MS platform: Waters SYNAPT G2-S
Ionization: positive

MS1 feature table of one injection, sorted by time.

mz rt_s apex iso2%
165.022 572 3.1e2 -
434.237 572 3.0e2 -
493.258 574 2.8e2 -
111.092 574 2.6e2 -
352.196 574 3.5e2 -
148.015 575 4.1e2 -
463.252 575 2.9e2 -
237.637 576 4.7e2 -
230.050 576 2.6e2 -
408.220 576 4.6e2 -
279.094 576 3.7e2 -
291.138 576 2.7e2 -
355.130 576 2.7e2 -
230.054 577 3.4e2 -
98.977 577 2.5e2 -
148.012 578 3.8e2 -
355.133 578 2.5e2 -
231.051 578 2.5e2 -
268.161 578 2.5e2 -
232.137 578 2.5e2 -
262.163 578 4.4e2 -
333.148 579 2.8e2 -
231.635 579 4.7e2 -
189.058 579 4.2e2 -
266.106 580 2.5e2 -
148.014 580 2.4e2 -
434.233 580 3.5e2 -
230.057 580 3.2e2 -
355.130 581 3.6e2 -
165.022 581 4.0e2 -
408.225 581 3.9e2 -
279.095 582 3.4e2 -
352.198 584 3.0e2 -
434.236 585 3.1e2 -
230.052 585 4.6e2 -
268.162 586 4.0e2 -
434.230 586 2.7e2 -
408.220 586 4.4e2 -
230.054 586 3.1e2 -
448.245 586 2.7e2 -
493.259 587 2.4e2 -
189.059 587 4.2e2 -
477.265 588 2.9e2 -
478.264 588 2.4e2 -
262.161 589 3.9e2 -
448.249 589 2.7e2 -
149.008 589 2.5e2 -
408.226 589 2.5e2 -
231.635 590 4.6e2 -
232.137 590 2.5e2 -
213.160 590 2.4e2 -
230.055 590 3.2e2 -
255.173 590 2.4e2 -
148.010 591 2.7e2 -
268.164 591 3.1e2 -
262.163 592 3.5e2 -
477.266 592 4.0e2 -
232.136 592 3.2e2 -
268.162 593 3.4e2 -
493.259 594 3.6e2 -
448.250 594 2.4e2 -
352.198 594 3.4e2 -
434.231 595 3.4e2 -
254.165 598 2.6e2 -
148.013 598 3.3e2 -
408.221 599 3.7e2 -
463.248 600 4.6e2 -
355.130 600 4.0e2 -
434.236 600 4.0e2 -
279.094 600 3.7e2 -
478.263 600 2.9e2 -
449.235 600 2.9e2 -
230.053 602 4.6e2 -
448.249 602 3.6e2 -
268.162 602 2.8e2 -
291.138 603 3.1e2 -
189.058 603 4.7e2 -
355.131 604 4.1e2 -
148.013 605 4.1e2 -
408.222 606 4.5e2 -
393.205 606 2.7e2 -
451.249 607 2.4e2 -
254.165 607 2.9e2 -
463.251 607 2.7e2 -
298.109 607 2.4e2 -
148.015 608 3.2e2 -
355.132 610 4.2e2 -
449.231 610 4.0e2 -
268.162 611 3.7e2 -
463.246 611 4.1e2 -
262.161 611 4.3e2 -
493.260 612 2.9e2 -
463.249 612 3.2e2 -
434.236 613 3.5e2 -
448.249 613 2.7e2 -
493.255 614 3.2e2 -
434.241 614 3.0e2 -
355.132 614 2.5e2 -
279.097 614 3.5e2 -
254.164 615 3.3e2 -
